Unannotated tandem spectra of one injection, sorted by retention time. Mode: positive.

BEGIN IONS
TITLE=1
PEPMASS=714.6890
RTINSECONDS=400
203.109 19
209.188 30
235.149 52
265.245 21
290.277 28
299.161 24
317.204 28
320.222 33
336.273 24
339.285 62
340.300 22
346.169 21
353.265 29
376.160 31
389.242 26
433.234 33
459.345 24
462.294 33
519.504 39
534.417 40
575.496 25
601.487 30
604.505 62
619.472 20
619.524 100
620.536 36
628.429 28
660.417 30
675.481 39
679.714 21
698.365 26
707.833 20
END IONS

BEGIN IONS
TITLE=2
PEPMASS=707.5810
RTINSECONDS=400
143.103 46
184.079 39
276.274 37
286.288 32
305.234 54
356.336 66
363.169 51
412.345 88
425.312 51
427.318 37
451.341 51
479.307 71
529.015 100
567.441 37
571.414 41
576.384 44
619.344 39
630.559 46
666.399 49
673.495 49
688.627 100
705.514 41
END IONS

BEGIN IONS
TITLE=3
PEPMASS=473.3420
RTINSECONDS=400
89.059 21
95.089 37
109.100 17
133.083 41
136.129 20
137.136 21
159.951 49
169.083 17
184.018 21
191.146 16
193.047 27
193.127 36
209.002 16
251.050 26
278.199 54
282.267 15
297.015 19
305.217 15
307.107 20
309.124 16
327.140 100
357.265 33
363.159 18
363.178 29
370.350 24
406.482 19
408.334 22
419.235 71
429.102 19
431.308 16
433.274 22
436.403 19
437.276 16
455.282 24
457.368 16
END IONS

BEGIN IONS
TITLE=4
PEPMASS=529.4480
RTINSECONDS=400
89.062 3
102.127 100
103.134 9
123.086 4
139.110 9
187.151 4
265.255 4
279.059 3
303.191 5
321.258 5
341.316 3
355.283 4
413.299 3
432.271 4
441.330 4
453.200 8
474.329 6
487.338 4
489.452 4
510.375 8
513.433 4
515.438 4
523.329 4
525.294 6
END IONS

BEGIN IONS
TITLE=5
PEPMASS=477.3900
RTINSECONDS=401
81.073 3
93.075 8
121.107 5
137.122 3
149.132 4
173.144 3
177.175 3
183.054 3
187.036 4
199.123 5
245.096 4
245.116 3
246.902 3
252.051 5
265.269 14
295.237 3
297.230 5
305.065 5
309.091 3
315.259 3
330.109 4
338.152 4
381.219 4
391.275 4
404.234 3
405.110 8
420.240 3
431.121 3
439.342 3
444.326 4
445.370 7
447.245 8
461.383 6
477.392 100
END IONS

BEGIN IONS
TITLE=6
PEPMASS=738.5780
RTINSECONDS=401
84.088 2
95.085 2
107.081 5
135.041 3
135.116 2
145.026 2
145.107 2
174.128 3
177.154 2
187.156 2
203.103 2
245.223 3
263.230 2
263.255 2
267.171 1
268.063 2
297.084 2
304.249 3
306.285 3
313.272 2
313.285 2
337.275 2
338.280 2
379.297 3
437.302 2
459.318 2
496.400 2
597.484 100
598.486 58
599.493 7
599.513 2
600.453 2
600.495 2
644.437 2
721.421 2
724.516 2
END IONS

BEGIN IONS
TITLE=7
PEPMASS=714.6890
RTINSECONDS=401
125.133 24
155.065 15
191.067 19
242.204 33
245.235 15
251.992 12
261.194 13
263.240 15
264.237 15
275.201 29
297.177 21
309.099 14
337.286 12
339.296 65
342.178 42
353.282 12
377.212 15
383.322 11
401.312 13
541.141 29
547.465 12
575.487 15
575.510 25
601.442 23
601.498 19
601.529 35
602.509 11
619.529 100
625.487 12
627.406 12
628.431 16
647.544 15
652.545 16
653.569 17
669.450 16
682.523 12
END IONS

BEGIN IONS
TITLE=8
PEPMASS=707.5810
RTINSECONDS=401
138.139 26
163.115 15
163.148 22
199.147 18
247.248 39
252.229 18
311.277 24
365.288 21
379.181 100
396.252 16
412.350 16
413.314 53
419.250 16
424.317 23
450.318 54
457.313 19
512.913 15
517.354 33
533.394 15
535.307 34
548.313 15
548.555 17
556.442 21
562.382 29
567.435 54
610.502 24
641.316 19
663.426 25
665.383 30
683.998 23
689.285 28
689.417 15
689.625 17
692.544 51
END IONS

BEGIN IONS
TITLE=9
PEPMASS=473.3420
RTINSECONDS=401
82.076 3
83.046 4
89.059 2
97.066 1
121.102 5
157.051 2
161.131 2
173.094 2
177.115 3
193.050 3
207.134 2
225.181 2
236.112 2
247.059 6
251.041 3
266.088 3
305.077 3
309.099 2
324.778 3
330.257 3
363.160 4
369.215 2
372.102 6
375.203 2
383.300 2
391.028 3
396.292 2
413.385 2
429.239 2
455.341 3
473.344 100
END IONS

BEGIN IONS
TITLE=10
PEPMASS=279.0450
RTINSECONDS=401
81.070 6
170.026 9
201.046 100
266.259 6
273.786 6
END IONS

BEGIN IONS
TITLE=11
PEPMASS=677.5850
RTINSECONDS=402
150.135 100
169.099 31
291.232 24
297.264 23
300.141 28
337.273 29
337.290 44
339.249 36
353.125 27
354.162 21
360.144 27
380.292 47
382.317 33
383.284 23
393.347 55
412.326 45
448.338 40
482.224 24
503.586 43
507.352 23
542.355 28
543.478 28
572.536 24
616.512 24
621.378 35
636.451 44
637.459 21
645.547 28
646.539 82
646.562 24
661.535 56
662.606 23
END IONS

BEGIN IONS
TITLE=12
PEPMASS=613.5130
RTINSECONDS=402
107.079 57
131.090 30
135.110 25
145.105 37
161.129 42
176.153 25
177.124 31
179.143 53
213.169 33
241.191 47
243.209 28
269.207 30
275.177 39
277.211 92
279.234 29
314.217 31
317.243 65
325.253 40
335.269 25
337.268 31
339.283 29
358.271 28
385.312 27
391.325 26
397.338 33
417.339 28
423.363 52
423.877 56
505.465 58
521.429 41
522.430 40
539.447 32
595.439 37
595.468 69
598.526 100
599.499 43
END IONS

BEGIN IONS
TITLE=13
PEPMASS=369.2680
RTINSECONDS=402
94.075 53
108.092 19
133.106 50
151.152 19
161.131 50
176.146 31
179.120 28
181.052 74
181.083 22
203.102 22
219.993 66
221.140 56
223.052 100
258.204 32
261.107 20
267.008 22
268.213 74
281.107 19
281.241 19
287.277 21
297.268 34
327.193 21
328.297 43
332.225 21
337.287 21
354.200 32
355.061 74
369.268 44
END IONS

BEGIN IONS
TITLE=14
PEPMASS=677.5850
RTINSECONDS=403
109.095 21
109.102 14
133.085 14
164.045 14
167.014 14
189.154 14
243.206 15
256.223 31
269.230 13
292.272 16
298.269 18
307.114 18
335.275 14
338.274 15
345.314 19
379.285 14
389.201 33
394.360 14
395.368 13
399.185 18
403.232 23
507.362 14
547.320 22
567.344 20
587.871 17
602.398 20
617.510 17
621.371 20
622.383 26
645.510 14
646.545 40
659.470 14
660.624 14
662.471 27
662.604 100
675.512 28
END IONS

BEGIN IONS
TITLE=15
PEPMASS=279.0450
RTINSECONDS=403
81.072 7
95.087 6
109.105 5
110.104 8
163.122 8
171.029 7
201.047 100
202.049 17
239.897 8
249.175 7
END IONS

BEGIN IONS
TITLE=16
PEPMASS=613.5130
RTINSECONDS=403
81.070 32
121.104 43
149.135 50
159.113 28
177.132 30
185.134 100
201.164 54
235.165 45
240.191 38
259.201 92
261.218 81
261.228 28
263.232 42
277.214 27
279.231 93
281.212 28
296.247 34
315.270 43
355.302 41
377.312 32
381.305 44
393.264 56
409.680 53
413.284 30
416.324 41
469.808 36
489.352 40
502.991 30
521.438 74
529.392 69
539.440 30
540.445 43
557.369 34
593.576 47
594.593 42
597.477 74
END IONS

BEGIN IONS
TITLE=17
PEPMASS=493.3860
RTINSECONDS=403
67.058 3
95.088 24
109.099 5
110.111 16
111.085 2
119.085 2
123.121 5
135.111 4
155.072 9
155.107 5
173.081 3
173.099 3
174.077 4
184.067 3
204.020 4
204.962 4
217.103 3
217.114 5
219.070 6
225.123 3
239.141 2
265.254 5
279.234 3
281.191 3
283.186 4
288.939 3
294.193 4
297.139 2
307.106 4
360.174 4
385.308 3
437.240 6
451.424 3
453.322 5
477.337 2
493.390 100
END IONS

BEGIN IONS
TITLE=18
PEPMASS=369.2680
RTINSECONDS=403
67.056 30
83.087 14
95.083 22
109.100 26
109.107 37
119.084 16
151.096 20
153.063 25
171.007 19
201.162 16
215.147 29
219.202 14
225.197 26
259.159 32
263.235 30
266.998 22
276.206 19
317.276 23
326.956 37
327.086 29
328.070 16
334.077 100
352.293 41
352.319 20
355.071 16
356.068 39
369.263 52
END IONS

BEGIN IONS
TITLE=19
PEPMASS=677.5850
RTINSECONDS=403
121.099 10
141.124 18
185.073 21
241.171 10
246.238 17
291.280 19
339.282 10
345.149 9
351.278 15
364.115 12
365.305 10
371.316 30
381.287 12
383.250 12
393.341 19
396.276 10
408.098 17
411.345 15
412.359 12
421.259 70
433.323 100
505.350 13
511.267 12
621.381 15
639.400 23
639.443 9
640.418 12
648.420 14
659.432 9
662.607 39
663.617 10
END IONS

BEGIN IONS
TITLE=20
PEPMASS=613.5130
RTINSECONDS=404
93.070 42
95.087 78
97.104 83
105.070 52
133.101 57
135.118 85
144.100 58
149.134 43
159.117 85
175.114 37
205.194 35
216.231 100
223.173 39
291.135 90
297.273 53
302.289 46
313.245 62
382.307 51
396.317 73
399.329 43
400.365 45
423.344 35
430.292 36
437.351 39
457.356 43
471.358 95
483.341 39
504.435 44
505.415 57
507.389 73
515.364 60
521.428 37
539.446 80
557.457 39
595.301 46
595.455 46
END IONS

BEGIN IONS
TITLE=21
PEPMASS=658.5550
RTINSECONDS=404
81.070 8
89.062 100
116.055 7
117.095 8
121.130 8
123.118 13
133.079 26
133.088 69
134.089 12
157.080 10
177.114 41
177.167 8
207.137 11
221.146 16
239.149 32
265.158 15
265.178 17
309.184 13
319.213 10
321.242 11
365.325 10
375.251 20
376.262 8
379.325 8
381.282 13
397.232 11
416.355 7
459.275 31
459.293 25
487.353 9
498.184 9
535.209 9
542.442 12
621.384 8
639.615 8
651.314 8
END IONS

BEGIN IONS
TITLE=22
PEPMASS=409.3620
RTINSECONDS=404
81.069 55
93.069 100
107.084 65
107.092 49
109.102 36
123.116 50
124.121 47
147.114 66
149.134 98
157.100 63
163.150 63
177.161 60
187.154 55
189.171 77
190.167 53
200.112 48
203.181 52
205.197 42
215.176 55
217.200 43
229.160 45
235.236 41
260.243 52
271.245 34
285.259 93
286.266 40
300.279 53
308.232 63
325.285 50
327.310 45
353.324 41
367.324 43
370.256 40
371.164 76
375.251 35
395.364 48
END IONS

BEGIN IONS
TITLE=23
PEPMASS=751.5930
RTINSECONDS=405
97.099 6
133.089 4
145.031 7
163.047 5
163.151 8
167.107 8
169.101 6
191.115 7
205.161 4
215.130 4
237.080 6
245.235 7
260.244 19
262.248 93
263.252 9
263.265 8
278.066 4
280.260 19
288.230 4
305.250 4
324.261 16
324.337 4
329.326 6
339.284 7
395.247 5
442.272 6
454.353 10
473.149 6
483.339 7
552.475 4
572.535 100
573.552 9
574.568 14
590.536 15
590.561 7
740.330 7
END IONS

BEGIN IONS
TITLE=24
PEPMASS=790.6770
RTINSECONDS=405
81.067 18
87.039 15
89.061 50
133.087 100
153.133 8
163.156 18
165.092 23
171.096 10
177.110 33
184.077 9
245.217 11
258.225 10
275.154 10
281.251 9
285.217 10
335.263 33
339.291 12
353.274 20
411.271 16
439.079 29
477.350 15
527.385 9
527.481 9
559.613 11
582.278 11
591.327 15
591.356 24
592.362 9
601.410 9
630.201 13
657.487 9
719.892 23
759.548 12
775.443 9
775.523 15
788.564 11
END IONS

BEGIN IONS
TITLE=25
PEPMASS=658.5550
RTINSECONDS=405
87.046 22
89.060 66
133.087 100
175.068 7
175.097 11
177.109 45
242.185 11
243.161 7
259.202 31
262.050 9
265.168 16
291.231 11
293.211 7
307.259 8
335.157 6
339.284 11
371.232 11
372.224 12
375.258 30
377.230 19
379.274 7
416.264 6
428.398 6
443.346 11
447.203 6
459.276 47
459.290 21
460.256 13
461.271 5
470.333 18
489.375 6
534.229 6
545.417 9
628.475 6
639.595 20
640.607 8
END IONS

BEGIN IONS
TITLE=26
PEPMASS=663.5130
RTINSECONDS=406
89.066 47
115.075 17
161.126 19
174.151 29
233.176 17
261.147 16
339.356 21
353.262 18
457.224 22
477.574 20
495.261 18
587.597 20
621.500 28
645.593 100
661.451 29
END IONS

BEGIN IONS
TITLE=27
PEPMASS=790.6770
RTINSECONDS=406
89.060 78
133.077 22
147.046 14
161.132 16
178.107 20
183.119 15
184.080 22
189.059 23
241.188 100
261.226 35
275.213 86
322.262 22
353.252 28
353.267 23
402.019 31
427.355 21
433.222 24
497.382 44
499.336 19
509.385 55
510.352 15
525.376 19
586.411 33
591.353 65
617.512 62
618.491 19
618.542 22
620.516 21
629.468 33
633.422 18
683.580 21
689.442 88
704.598 21
749.165 15
755.528 18
772.569 20
END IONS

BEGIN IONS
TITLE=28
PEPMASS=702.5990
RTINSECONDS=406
89.061 87
131.075 11
133.014 17
133.088 78
135.101 12
177.115 77
181.158 18
221.080 22
223.065 13
265.170 12
267.004 32
267.184 11
267.992 18
281.048 82
327.191 20
327.211 14
341.012 66
341.062 17
342.294 12
343.010 21
343.028 11
355.069 69
356.056 12
356.073 16
373.341 14
399.197 11
415.246 19
428.748 25
431.096 11
446.129 17
459.294 16
475.345 13
503.305 100
503.327 23
667.445 17
702.593 19
END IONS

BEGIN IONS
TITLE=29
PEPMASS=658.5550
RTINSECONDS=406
87.043 19
89.059 67
133.085 90
177.113 70
251.060 13
255.179 9
257.226 8
264.238 10
265.165 22
265.259 18
320.224 10
320.260 12
321.240 13
328.205 11
332.251 7
337.275 7
371.215 8
375.234 15
375.253 7
376.245 7
377.272 43
379.342 7
409.224 7
415.250 41
459.263 94
459.290 100
461.297 22
487.324 9
509.187 14
515.381 9
516.208 13
598.407 20
612.613 13
620.580 10
640.500 9
642.619 9
END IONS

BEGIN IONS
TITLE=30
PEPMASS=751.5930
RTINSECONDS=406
107.091 3
111.114 3
163.036 7
167.111 3
175.112 4
177.044 5
193.196 6
233.228 4
245.221 4
250.255 7
262.253 98
263.258 38
280.264 6
281.268 4
307.227 3
328.323 8
399.178 3
404.350 3
466.478 3
473.124 3
484.373 4
560.540 14
561.549 3
572.538 100
572.853 4
573.526 25
573.550 5
574.537 12
574.570 12
575.548 7
576.699 4
590.564 7
591.521 5
592.562 3
697.569 3
751.597 11
END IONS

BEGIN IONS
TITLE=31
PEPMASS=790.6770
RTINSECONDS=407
104.110 19
109.100 26
118.851 25
121.098 61
133.085 29
145.033 31
184.065 30
184.076 18
185.076 41
219.182 24
245.231 21
289.147 29
293.206 25
309.160 100
327.226 21
327.299 18
437.359 36
444.298 26
477.348 20
479.376 57
508.320 54
509.372 24
516.311 20
527.477 19
533.303 23
575.478 31
587.282 23
598.607 49
610.520 32
618.512 20
660.315 22
728.731 27
739.586 25
773.608 20
777.303 20
788.474 39
END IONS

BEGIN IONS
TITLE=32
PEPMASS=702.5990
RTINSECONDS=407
73.050 21
86.101 7
87.042 12
89.062 56
133.084 26
133.093 54
149.063 8
175.113 13
177.114 30
207.032 14
209.025 14
221.087 14
223.064 12
267.002 9
267.991 12
281.051 25
283.051 10
341.017 39
342.018 19
343.032 14
355.067 100
356.075 33
356.097 12
357.071 16
371.237 14
373.108 16
429.084 15
441.362 8
449.290 9
459.287 8
503.305 62
504.296 18
508.360 9
551.303 10
621.543 10
664.434 7
END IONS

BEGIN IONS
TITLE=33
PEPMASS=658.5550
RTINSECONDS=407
87.045 7
89.059 100
112.048 4
117.053 4
129.070 5
133.088 52
133.151 4
135.094 7
145.105 9
164.036 6
177.102 7
177.113 9
177.124 9
178.118 5
199.149 4
221.145 14
234.142 5
255.183 8
265.164 13
282.277 4
289.292 4
305.211 4
319.213 4
321.235 3
371.222 11
375.249 9
377.230 5
403.242 4
416.747 3
453.331 8
459.281 76
460.281 9
461.263 4
497.207 6
557.358 8
619.413 3
END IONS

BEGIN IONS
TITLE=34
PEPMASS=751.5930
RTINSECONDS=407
119.085 2
163.040 5
163.151 2
229.151 2
233.214 2
250.065 2
250.244 3
250.263 2
262.253 100
263.241 2
263.261 15
264.258 3
266.062 2
280.262 12
310.070 4
310.306 3
328.321 4
399.187 2
430.375 2
472.324 2
560.539 11
561.539 3
562.508 2
572.542 54
573.534 25
573.556 8
574.019 2
574.549 9
574.572 7
575.568 6
590.549 11
590.579 3
591.549 3
610.463 6
732.555 3
751.600 5
END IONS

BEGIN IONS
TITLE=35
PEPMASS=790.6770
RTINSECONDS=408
89.059 100
123.113 23
165.125 20
174.085 26
184.077 17
201.124 18
207.173 30
232.977 16
269.232 23
306.296 23
337.667 20
355.266 20
365.231 16
399.074 16
409.298 23
418.316 21
423.276 59
423.375 27
443.354 20
450.332 17
451.361 24
455.353 18
477.359 21
479.381 55
495.378 57
511.383 19
511.399 31
519.329 26
527.477 17
546.480 18
587.386 18
615.499 22
625.252 23
756.608 27
758.648 57
775.611 20
END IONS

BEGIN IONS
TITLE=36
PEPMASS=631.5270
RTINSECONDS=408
69.072 24
72.054 25
89.059 27
135.122 27
136.125 24
139.120 31
195.103 64
231.131 91
265.249 42
279.235 100
293.219 30
309.091 51
328.208 43
337.270 24
339.290 48
343.191 40
349.232 73
349.317 22
352.250 61
353.162 24
353.265 33
353.436 31
379.297 42
389.178 31
455.395 36
539.454 37
589.477 24
596.465 75
601.498 50
601.519 24
613.480 84
613.506 27
614.498 30
615.495 55
616.559 28
621.695 52
END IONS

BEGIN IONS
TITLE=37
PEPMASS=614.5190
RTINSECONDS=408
89.061 37
107.082 7
107.092 8
133.090 100
134.088 8
135.118 9
144.087 8
147.120 8
177.113 58
197.140 7
221.133 8
223.151 9
231.210 8
239.155 7
259.204 11
261.227 15
275.238 13
277.207 15
277.220 40
311.260 9
327.204 14
337.286 10
352.295 11
353.271 8
415.234 13
415.253 50
416.258 18
432.331 7
433.343 9
453.174 10
506.380 9
519.455 11
521.438 16
523.443 9
596.461 9
599.510 14
END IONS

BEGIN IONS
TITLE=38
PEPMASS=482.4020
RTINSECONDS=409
89.061 68
90.070 2
107.071 2
133.087 100
134.089 10
173.135 5
174.157 4
177.114 47
177.188 2
178.111 8
178.124 3
185.004 4
189.170 5
195.120 12
197.803 3
223.156 2
239.138 3
239.150 13
240.084 2
241.193 3
283.175 89
284.181 13
333.135 2
429.227 4
442.225 10
442.423 2
464.936 4
465.359 3
END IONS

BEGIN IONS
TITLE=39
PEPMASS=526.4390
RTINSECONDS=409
89.060 66
102.131 2
107.087 2
113.094 3
133.088 100
159.123 4
171.138 2
177.114 22
187.155 3
195.135 2
197.117 2
203.145 2
239.148 2
271.275 3
278.254 2
283.173 9
284.191 2
309.191 5
311.299 2
321.090 3
327.163 3
327.203 74
328.199 8
348.120 1
351.076 2
403.130 2
403.166 2
443.167 2
473.277 2
473.304 2
483.176 2
483.211 5
506.498 2
509.405 6
510.329 2
512.408 2
END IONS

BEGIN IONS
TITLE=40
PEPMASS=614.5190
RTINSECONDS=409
89.060 52
95.085 20
102.129 28
107.087 22
119.040 26
119.084 21
131.091 64
133.085 53
147.115 42
161.096 27
171.119 21
177.116 51
211.150 23
215.182 26
217.191 27
229.193 81
241.197 50
259.212 55
261.221 23
277.217 27
277.228 22
281.048 31
315.312 22
331.248 25
335.261 28
337.255 30
409.140 20
415.251 100
427.392 38
450.385 23
501.341 26
505.435 22
533.426 46
543.426 21
577.458 29
597.474 54
END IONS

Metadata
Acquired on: Xevo TQ MS
Run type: blank
Title: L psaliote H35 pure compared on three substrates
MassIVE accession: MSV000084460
